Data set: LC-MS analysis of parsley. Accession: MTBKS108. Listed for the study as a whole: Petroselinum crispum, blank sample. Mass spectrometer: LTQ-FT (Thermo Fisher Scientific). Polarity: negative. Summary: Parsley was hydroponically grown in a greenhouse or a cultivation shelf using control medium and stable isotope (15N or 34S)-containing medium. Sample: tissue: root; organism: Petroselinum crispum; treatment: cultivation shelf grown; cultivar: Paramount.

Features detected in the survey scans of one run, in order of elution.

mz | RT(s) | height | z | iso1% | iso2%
502.503 | 2884 | 3.0e4 | - | - | -
562.515 | 2884 | 2.9e4 | - | - | -
450.507 | 2884 | 2.8e4 | - | - | -
960.972 | 2884 | 2.8e4 | - | - | -
519.965 | 2884 | 2.7e4 | - | - | -
480.174 | 2884 | 2.5e4 | - | - | -
650.122 | 2884 | 2.4e4 | - | - | -
450.789 | 2884 | 2.3e4 | - | - | -
564.722 | 2884 | 2.2e4 | - | - | -
675.214 | 2884 | 1.7e4 | - | - | -
481.030 | 2884 | 1.6e4 | - | - | -
605.123 | 2884 | 1.4e4 | - | - | -
959.691 | 2886 | 6.6e4 | - | - | -
677.026 | 2886 | 6.4e4 | - | - | -
675.755 | 2886 | 5.7e4 | - | - | -
649.109 | 2886 | 4.3e4 | - | - | -
483.723 | 2886 | 4.2e4 | - | - | -
479.854 | 2886 | 3.7e4 | - | - | -
1354.016 | 2886 | 3.5e4 | - | - | -
1348.941 | 2886 | 3.4e4 | - | - | -
482.104 | 2886 | 3.3e4 | - | - | -
520.340 | 2886 | 2.8e4 | - | - | -
963.545 | 2886 | 2.5e4 | - | - | -
325.148 | 2886 | 2.2e4 | - | - | -
977.223 | 2886 | 2.1e4 | - | - | -
522.227 | 2886 | 2.0e4 | - | - | -
448.263 | 2886 | 1.9e4 | - | - | -
1300.358 | 2886 | 1.6e4 | - | - | -
611.610 | 2886 | 1.5e4 | - | - | -
649.195 | 2886 | 1.5e4 | - | - | -
690.923 | 2888 | 4.6e4 | - | - | -
605.135 | 2888 | 4.2e4 | - | - | -
502.491 | 2888 | 2.6e4 | - | - | -
448.542 | 2888 | 1.7e4 | - | - | -
648.949 | 2888 | 1.7e4 | - | - | -
564.278 | 2888 | 1.6e4 | - | - | -
553.208 | 2888 | 1.5e4 | - | - | -
552.718 | 2888 | 1.4e4 | - | - | -
345.454 | 2888 | 1.3e4 | - | - | -
831.221 | 2890 | 5.4e4 | 1 | 41 | -
1034.224 | 2890 | 4.5e4 | 1 | 41 | -
975.169 | 2890 | 2.4e4 | - | - | -
345.463 | 2890 | 1.9e4 | - | - | -
515.497 | 2890 | 1.6e4 | - | - | -
750.993 | 2890 | 1.6e4 | - | - | -
489.207 | 2890 | 1.5e4 | - | - | -
783.163 | 2892 | 5.2e4 | - | - | -
605.139 | 2892 | 4.5e4 | - | - | -
690.904 | 2892 | 3.6e4 | - | - | -
649.110 | 2892 | 3.6e4 | - | - | -
552.726 | 2892 | 3.3e4 | - | - | -
789.603 | 2892 | 2.8e4 | - | - | -
1105.429 | 2892 | 2.7e4 | - | - | -
609.314 | 2892 | 2.4e4 | - | - | -
502.480 | 2892 | 1.9e4 | - | - | -
605.165 | 2892 | 1.7e4 | - | - | -
368.488 | 2892 | 1.5e4 | - | - | -
649.094 | 2892 | 1.5e4 | - | - | -
425.176 | 2892 | 1.3e4 | - | - | -
325.138 | 2892 | 1.2e4 | - | - | -
712.137 | 2895 | 5.7e4 | 1 | 32 | -
614.139 | 2895 | 4.3e4 | - | - | -
627.229 | 2895 | 3.4e4 | - | - | -
1326.751 | 2895 | 2.9e4 | - | - | -
1001.176 | 2895 | 2.6e4 | 2 | 68 | -
513.155 | 2895 | 1.7e4 | - | - | -
627.146 | 2895 | 1.7e4 | - | - | -
1327.246 | 2895 | 1.5e4 | - | - | -
1139.350 | 2897 | 2.6e4 | - | - | -
685.117 | 2897 | 2.5e4 | - | - | -
857.728 | 2897 | 2.2e4 | - | - | -
931.217 | 2897 | 2.1e4 | 2 | 127 | -
887.318 | 2897 | 1.9e4 | - | - | -
533.094 | 2897 | 1.6e4 | - | - | -
489.198 | 2900 | 4.3e4 | 1 | 24 | -
783.251 | 2900 | 3.5e4 | - | - | -
417.177 | 2900 | 2.9e4 | - | - | -
577.287 | 2900 | 1.9e4 | - | - | -
1213.291 | 2900 | 1.8e4 | - | - | -
415.161 | 2900 | 1.8e4 | - | - | -
371.171 | 2900 | 1.4e4 | - | - | -
641.209 | 2900 | 1.3e4 | - | - | -
1314.297 | 2902 | 3.5e4 | 2 | 152 | -
527.084 | 2902 | 2.8e4 | - | - | -
815.278 | 2902 | 2.5e4 | - | - | -
1095.322 | 2904 | 3.5e4 | 1 | 58 | -
735.215 | 2904 | 1.5e4 | - | - | -
521.224 | 2904 | 1.4e4 | - | - | -
1329.804 | 2907 | 3.8e4 | 1 | 49 | -
599.214 | 2907 | 1.6e4 | - | - | -
403.104 | 2907 | 1.4e4 | - | - | -
891.294 | 2909 | 2.6e4 | - | - | -
673.108 | 2909 | 1.6e4 | - | - | -
543.172 | 2911 | 3.9e4 | 1 | 23 | -
1135.319 | 2911 | 2.7e4 | 1 | 69 | -
1344.307 | 2911 | 2.6e4 | 2 | 101 | -
1177.328 | 2911 | 2.6e4 | 1 | 68 | -
813.174 | 2911 | 2.5e4 | 1 | 51 | -
1095.360 | 2911 | 2.1e4 | 1 | 44 | -
1147.319 | 2911 | 1.8e4 | 1 | 57 | -
497.167 | 2911 | 1.8e4 | - | - | -
901.335 | 2911 | 1.6e4 | - | - | -
491.213 | 2913 | 6.2e4 | 1 | 28 | -
1165.329 | 2913 | 4.2e4 | 1 | 62 | -
1019.735 | 2913 | 3.4e4 | - | - | -
1018.231 | 2913 | 2.5e4 | - | - | -
742.148 | 2913 | 2.3e4 | 1 | 38 | -
1125.369 | 2913 | 2.1e4 | - | - | -
1141.272 | 2913 | 1.7e4 | - | - | -
865.293 | 2913 | 1.4e4 | - | - | -
808.195 | 2913 | 1.3e4 | - | - | -
1048.243 | 2915 | 6.5e4 | 1 | 56 | 14
735.141 | 2915 | 1.4e4 | - | - | -
715.128 | 2915 | 1.4e4 | - | - | -
507.115 | 2915 | 1.3e4 | - | - | -
889.334 | 2917 | 3.4e4 | 1 | 46 | -
738.256 | 2917 | 2.7e4 | 1 | 48 | -
773.230 | 2917 | 1.4e4 | - | - | -
813.225 | 2919 | 4.6e4 | 1 | 56 | -
869.307 | 2919 | 2.5e4 | 1 | 48 | -
683.219 | 2919 | 1.5e4 | 1 | 47 | -
368.081 | 2919 | 1.5e4 | - | - | -
715.260 | 2919 | 1.2e4 | - | - | -
783.251 | 2921 | 3.3e4 | 1 | 39 | -
690.931 | 2921 | 1.4e4 | - | - | -
713.245 | 2921 | 1.4e4 | - | - | -
796.213 | 2921 | 1.2e4 | - | - | -
1078.253 | 2923 | 7.2e4 | 1 | 54 | 20
1077.275 | 2923 | 3.5e4 | - | - | -
398.091 | 2923 | 2.8e4 | - | - | -
547.240 | 2923 | 1.2e4 | - | - | -
682.170 | 2926 | 7.2e4 | 1 | 21 | -
451.092 | 2926 | 5.8e4 | 1 | 20 | -
663.157 | 2926 | 4.8e4 | 1 | 25 | -
743.256 | 2926 | 2.8e4 | 1 | 33 | -
1243.304 | 2926 | 2.4e4 | 1 | 77 | 42
1131.253 | 2926 | 1.9e4 | 1 | 41 | -
181.072 | 2926 | 1.7e4 | - | - | -
683.162 | 2926 | 1.6e4 | - | - | -
519.115 | 2926 | 1.5e4 | - | - | -
689.172 | 2928 | 4.7e4 | 1 | 37 | -
563.104 | 2928 | 3.8e4 | 1 | 18 | -
427.125 | 2928 | 2.3e4 | - | - | -
690.901 | 2928 | 2.1e4 | - | - | -
614.135 | 2928 | 1.9e4 | - | - | -
855.258 | 2928 | 1.5e4 | 1 | 47 | -
679.177 | 2928 | 1.3e4 | - | - | -
135.833 | 2930 | 2.0e4 | - | - | -
325.039 | 2930 | 1.4e4 | - | - | -
1359.218 | 2930 | 1.3e4 | - | - | -
807.197 | 2930 | 1.3e4 | - | - | -
227.077 | 2930 | 1.3e4 | - | - | -
787.267 | 2930 | 1.2e4 | - | - | -
679.172 | 2933 | 3.1e4 | - | - | -
679.183 | 2933 | 1.3e4 | - | - | -
495.118 | 2935 | 5.1e4 | 1 | 24 | -
710.308 | 2935 | 3.3e4 | 1 | 37 | -
679.128 | 2935 | 2.3e4 | - | - | -
552.736 | 2935 | 1.5e4 | - | - | -
1183.411 | 2937 | 5.2e4 | 1 | 53 | 24
673.108 | 2937 | 3.4e4 | 1 | 31 | -
1371.352 | 2937 | 2.9e4 | 1 | 70 | 42
1409.260 | 2937 | 1.4e4 | - | - | -
505.266 | 2938 | 1.9e4 | - | - | -
614.146 | 2938 | 1.8e4 | - | - | -
687.229 | 2938 | 1.7e4 | 1 | 32 | -
1357.445 | 2938 | 1.5e4 | 1 | 92 | 41
593.209 | 2940 | 1.6e4 | - | - | -
981.267 | 2942 | 2.4e4 | 1 | 35 | -
667.204 | 2942 | 2.3e4 | 1 | 33 | -
575.199 | 2942 | 2.2e4 | 1 | 32 | -
717.240 | 2942 | 1.6e4 | 1 | 45 | -
853.312 | 2942 | 1.5e4 | 1 | 51 | -
690.926 | 2942 | 1.3e4 | - | - | -
917.273 | 2943 | 2.6e4 | 1 | 48 | -
1251.403 | 2943 | 2.5e4 | 1 | 70 | -
1077.367 | 2943 | 2.0e4 | 1 | 58 | -
601.230 | 2943 | 1.3e4 | - | - | -
499.240 | 2946 | 4.2e4 | 1 | 23 | -
181.071 | 2946 | 1.8e4 | - | - | -
769.198 | 2946 | 1.8e4 | 1 | 47 | -
593.151 | 2946 | 1.2e4 | - | - | -
685.214 | 2950 | 4.7e4 | 1 | 35 | 10
577.214 | 2950 | 3.8e4 | 1 | 23 | -
661.271 | 2950 | 3.5e4 | 1 | 35 | -
640.136 | 2950 | 1.5e4 | 2 | 51 | -
699.251 | 2950 | 1.5e4 | 1 | 31 | -
690.906 | 2950 | 1.4e4 | - | - | -
522.166 | 2953 | 5.6e4 | - | - | -
575.271 | 2953 | 1.6e4 | - | - | -
949.387 | 2955 | 2.0e4 | 1 | 55 | -
890.743 | 2955 | 1.2e4 | 2 | 70 | -
738.255 | 2956 | 4.1e4 | 1 | 34 | -
487.182 | 2956 | 3.5e4 | 1 | 33 | -
736.123 | 2956 | 2.1e4 | - | - | -
614.164 | 2958 | 1.8e4 | - | - | -
521.225 | 2958 | 1.7e4 | 1 | 32 | -
735.643 | 2961 | 6.3e4 | 1 | 12 | -
587.141 | 2961 | 2.0e4 | 1 | 36 | -
690.933 | 2961 | 1.7e4 | - | - | -
692.155 | 2961 | 1.6e4 | - | - | -
552.749 | 2961 | 1.5e4 | - | - | -
692.141 | 2963 | 4.5e4 | 2 | 66 | -
1060.219 | 2963 | 3.2e4 | 2 | 123 | -
675.268 | 2963 | 1.9e4 | - | - | -
736.124 | 2963 | 1.8e4 | 1 | 34 | -
1471.292 | 2963 | 1.8e4 | 1 | 51 | -
147.031 | 2963 | 1.7e4 | - | - | -
835.067 | 2963 | 1.7e4 | 1 | 39 | -
757.124 | 2963 | 1.7e4 | - | - | -
627.230 | 2963 | 1.5e4 | 1 | 36 | -
1385.296 | 2963 | 1.4e4 | 1 | 79 | -
869.324 | 2965 | 5.8e4 | 1 | 43 | -
885.339 | 2965 | 1.3e4 | - | - | -
609.313 | 2968 | 2.5e4 | 1 | 49 | -
483.209 | 2968 | 1.4e4 | - | - | -
759.215 | 2970 | 3.4e4 | 1 | 40 | -
1203.396 | 2970 | 2.2e4 | 1 | 77 | 34
715.173 | 2970 | 2.1e4 | 1 | 31 | -
993.289 | 2972 | 1.8e4 | 1 | 43 | -
494.233 | 2972 | 1.3e4 | - | - | -
567.209 | 2972 | 1.2e4 | - | - | -
610.150 | 2975 | 1.3e4 | - | - | -
583.167 | 2977 | 3.6e4 | 1 | 36 | -
777.225 | 2977 | 1.8e4 | 1 | 41 | -
493.229 | 2979 | 5.8e4 | - | - | -
467.213 | 2979 | 2.2e4 | 1 | 23 | -
489.198 | 2979 | 1.2e4 | - | - | -
573.125 | 2981 | 2.6e4 | 1 | 35 | -
887.318 | 2981 | 2.3e4 | 1 | 45 | -
639.229 | 2981 | 1.9e4 | 1 | 40 | -
833.251 | 2981 | 1.4e4 | - | - | -
609.146 | 2984 | 4.8e4 | - | - | -
1133.390 | 2984 | 2.0e4 | 1 | 68 | -
873.282 | 2984 | 1.9e4 | 1 | 35 | -
457.135 | 2984 | 1.6e4 | 1 | 22 | -
819.199 | 2984 | 1.3e4 | 1 | 47 | 33
665.209 | 2988 | 3.0e4 | 1 | 42 | 30
691.188 | 2990 | 1.3e4 | 1 | 59 | -
941.346 | 2992 | 6.5e4 | 1 | 45 | 15
865.293 | 2992 | 4.8e4 | 1 | 51 | -
577.193 | 2992 | 3.2e4 | 1 | 39 | -
907.304 | 2992 | 2.5e4 | 1 | 39 | -
953.310 | 2992 | 1.7e4 | - | - | -
614.162 | 2992 | 1.2e4 | - | - | -
551.141 | 2994 | 5.3e4 | 1 | 34 | -
895.340 | 2994 | 1.9e4 | 1 | 55 | -
553.157 | 2994 | 1.5e4 | 1 | 32 | -
513.155 | 2994 | 1.3e4 | - | - | -
675.323 | 2994 | 1.3e4 | - | - | -
637.214 | 2996 | 6.9e4 | 1 | 27 | 7
607.167 | 2996 | 5.2e4 | 1 | 31 | -
670.162 | 2996 | 1.4e4 | - | - | -
597.056 | 2996 | 1.3e4 | 1 | 32 | -
1191.359 | 2998 | 1.5e4 | 1 | 70 | -
1125.275 | 3000 | 7.2e4 | 1 | 58 | 23
867.291 | 3000 | 6.7e4 | 1 | 47 | -
1081.248 | 3002 | 1.4e4 | 1 | 52 | -
557.188 | 3002 | 1.3e4 | - | - | -
759.108 | 3004 | 6.1e4 | 1 | 27 | -
607.297 | 3004 | 3.5e4 | 1 | 23 | -
580.095 | 3004 | 3.2e4 | 1 | 29 | -
1167.249 | 3004 | 3.1e4 | 1 | 66 | 26
1253.252 | 3006 | 4.5e4 | 1 | 75 | 25
651.120 | 3006 | 4.2e4 | 1 | 27 | -
626.120 | 3006 | 3.6e4 | 2 | 79 | -
699.178 | 3006 | 3.2e4 | 1 | 39 | -
1021.191 | 3006 | 3.0e4 | 1 | 59 | -
885.174 | 3006 | 1.8e4 | 2 | 76 | -
569.224 | 3006 | 1.7e4 | - | - | -
646.141 | 3008 | 5.3e4 | 1 | 29 | 6
776.152 | 3008 | 4.5e4 | 2 | 68 | -
181.072 | 3008 | 1.7e4 | - | - | -
731.219 | 3008 | 1.6e4 | - | - | -
690.935 | 3008 | 1.5e4 | - | - | -
860.210 | 3008 | 1.5e4 | 2 | 82 | -
814.256 | 3008 | 1.5e4 | 1 | 51 | -
552.753 | 3008 | 1.4e4 | - | - | -
481.229 | 3010 | 3.9e4 | 1 | 29 | -
739.187 | 3010 | 1.5e4 | 1 | 39 | -
765.152 | 3012 | 6.2e4 | 1 | 31 | 10
710.308 | 3012 | 3.3e4 | 1 | 35 | -
975.243 | 3012 | 1.8e4 | 1 | 40 | -
1071.322 | 3012 | 1.8e4 | 1 | 43 | 24
611.256 | 3012 | 1.6e4 | 1 | 31 | -
1051.406 | 3012 | 1.6e4 | 1 | 60 | -
519.245 | 3015 | 2.7e4 | 1 | 23 | -
729.239 | 3015 | 1.4e4 | - | - | -
597.183 | 3017 | 3.4e4 | 1 | 28 | -
459.151 | 3017 | 1.4e4 | - | - | -
541.156 | 3017 | 1.4e4 | - | - | -
614.174 | 3017 | 1.2e4 | - | - | -
503.083 | 3019 | 7.0e4 | 1 | 28 | -
543.172 | 3019 | 4.4e4 | 1 | 27 | -
509.224 | 3019 | 3.4e4 | 1 | 21 | -
771.214 | 3019 | 3.1e4 | 1 | 42 | -
585.182 | 3021 | 3.5e4 | 1 | 31 | -
767.186 | 3021 | 2.3e4 | - | - | -
511.182 | 3021 | 2.1e4 | 1 | 23 | -
491.213 | 3023 | 4.3e4 | - | - | -
459.187 | 3023 | 3.1e4 | 1 | 25 | -
577.287 | 3023 | 1.9e4 | 1 | 34 | -
415.197 | 3023 | 1.3e4 | - | - | -
761.229 | 3025 | 4.7e4 | 1 | 42 | 15
469.229 | 3025 | 3.1e4 | 1 | 17 | -
489.198 | 3025 | 1.4e4 | - | - | -
995.247 | 3025 | 1.3e4 | 1 | 48 | -
582.249 | 3027 | 5.2e4 | 1 | 30 | -
661.271 | 3027 | 2.2e4 | 1 | 28 | -
699.192 | 3027 | 2.0e4 | 1 | 38 | -
557.239 | 3027 | 1.9e4 | 1 | 38 | -
708.292 | 3027 | 1.6e4 | 1 | 38 | -
505.193 | 3029 | 1.2e4 | - | - | -
673.213 | 3031 | 2.1e4 | 1 | 41 | -
909.320 | 3031 | 1.9e4 | 1 | 47 | -
867.309 | 3034 | 2.1e4 | 1 | 43 | -
1011.336 | 3034 | 1.7e4 | 1 | 40 | -
435.224 | 3036 | 1.4e4 | - | - | -
451.070 | 3038 | 4.5e4 | 1 | 18 | -
605.188 | 3038 | 1.5e4 | 1 | 44 | -
869.307 | 3040 | 6.2e4 | 1 | 36 | -
710.308 | 3040 | 3.2e4 | - | - | -
921.283 | 3040 | 2.3e4 | 1 | 53 | -
1015.273 | 3042 | 4.7e4 | 1 | 44 | 15
1147.319 | 3042 | 1.6e4 | 1 | 47 | -
626.209 | 3044 | 3.3e4 | 1 | 31 | -
621.183 | 3044 | 2.2e4 | 1 | 40 | -
1041.347 | 3044 | 2.1e4 | 1 | 49 | -
799.173 | 3046 | 6.9e4 | 1 | 35 | 10
595.167 | 3046 | 3.4e4 | 1 | 26 | -
533.143 | 3046 | 2.5e4 | 1 | 25 | 35
631.188 | 3046 | 2.3e4 | 1 | 35 | -
1047.336 | 3046 | 1.9e4 | 1 | 50 | -
575.199 | 3046 | 1.4e4 | - | - | -
1155.416 | 3046 | 1.2e4 | - | - | -
553.250 | 3048 | 2.2e4 | 1 | 35 | -
577.214 | 3048 | 1.3e4 | - | - | -
613.250 | 3052 | 6.7e4 | 1 | 31 | 7
761.230 | 3052 | 6.4e4 | 1 | 42 | 9
639.230 | 3052 | 3.6e4 | 1 | 36 | -
1219.390 | 3052 | 2.3e4 | 1 | 79 | -
614.144 | 3052 | 1.7e4 | - | - | -
815.149 | 3052 | 1.6e4 | - | - | -
732.214 | 3054 | 6.4e4 | 1 | 33 | 12
690.910 | 3054 | 1.6e4 | - | - | -
552.731 | 3054 | 1.3e4 | - | - | -
669.186 | 3054 | 1.3e4 | 1 | 21 | -
705.195 | 3056 | 3.1e4 | 1 | 39 | 34
669.200 | 3056 | 2.4e4 | - | - | -
690.933 | 3056 | 1.5e4 | - | - | -
775.173 | 3058 | 3.7e4 | 1 | 43 | -
571.167 | 3058 | 3.3e4 | 1 | 26 | -
675.267 | 3058 | 3.2e4 | 1 | 52 | -
639.209 | 3058 | 3.1e4 | 1 | 31 | -
770.271 | 3058 | 2.7e4 | 2 | 71 | -
703.318 | 3058 | 2.3e4 | 1 | 51 | -
855.329 | 3058 | 2.0e4 | 1 | 31 | -
777.252 | 3058 | 1.6e4 | - | - | -
1354.020 | 3058 | 1.3e4 | - | - | -
692.296 | 3060 | 5.9e4 | 1 | 27 | -
710.308 | 3060 | 3.9e4 | 1 | 32 | -
491.213 | 3060 | 3.3e4 | 1 | 22 | -
925.242 | 3060 | 1.9e4 | - | - | -
1217.338 | 3060 | 1.7e4 | 1 | 82 | -
694.313 | 3060 | 1.6e4 | 1 | 42 | -
547.110 | 3062 | 5.9e4 | 1 | 23 | -
881.315 | 3062 | 3.9e4 | 2 | 83 | -
181.071 | 3062 | 2.0e4 | - | - | -
954.303 | 3062 | 1.8e4 | 1 | 60 | -
1020.351 | 3065 | 3.6e4 | 1 | 74 | -
593.151 | 3065 | 2.3e4 | - | - | -
503.120 | 3065 | 1.4e4 | - | - | -
1025.331 | 3065 | 1.3e4 | - | - | -
927.285 | 3065 | 1.3e4 | 1 | 60 | -
977.273 | 3067 | 1.9e4 | 1 | 52 | -
981.305 | 3067 | 1.5e4 | 1 | 60 | -
473.109 | 3069 | 5.8e4 | 1 | 22 | -
803.241 | 3071 | 3.1e4 | 1 | 44 | -
1187.327 | 3071 | 2.3e4 | 1 | 81 | -
397.150 | 3071 | 2.2e4 | - | - | -
1349.455 | 3071 | 1.9e4 | 1 | 74 | 40
733.198 | 3071 | 1.8e4 | 1 | 40 | -
441.140 | 3071 | 1.8e4 | - | - | -
614.155 | 3071 | 1.5e4 | - | - | -
504.136 | 3071 | 1.4e4 | - | - | -
552.749 | 3071 | 1.4e4 | - | - | -
899.284 | 3073 | 4.2e4 | 1 | 40 | -
443.156 | 3073 | 3.5e4 | 1 | 24 | 21
679.301 | 3073 | 2.5e4 | 1 | 50 | -
1133.542 | 3073 | 2.4e4 | 1 | 61 | -
1105.456 | 3073 | 1.2e4 | - | - | -
915.279 | 3076 | 4.4e4 | 1 | 36 | -
599.198 | 3076 | 3.5e4 | 1 | 24 | -
520.131 | 3076 | 2.4e4 | 1 | 31 | -
893.289 | 3076 | 1.6e4 | - | - | -
459.151 | 3076 | 1.5e4 | - | - | -
583.167 | 3078 | 7.1e4 | 1 | 24 | -
457.135 | 3078 | 3.8e4 | 1 | 27 | -
539.177 | 3078 | 2.0e4 | 1 | 20 | -
711.178 | 3080 | 2.6e4 | 1 | 29 | -
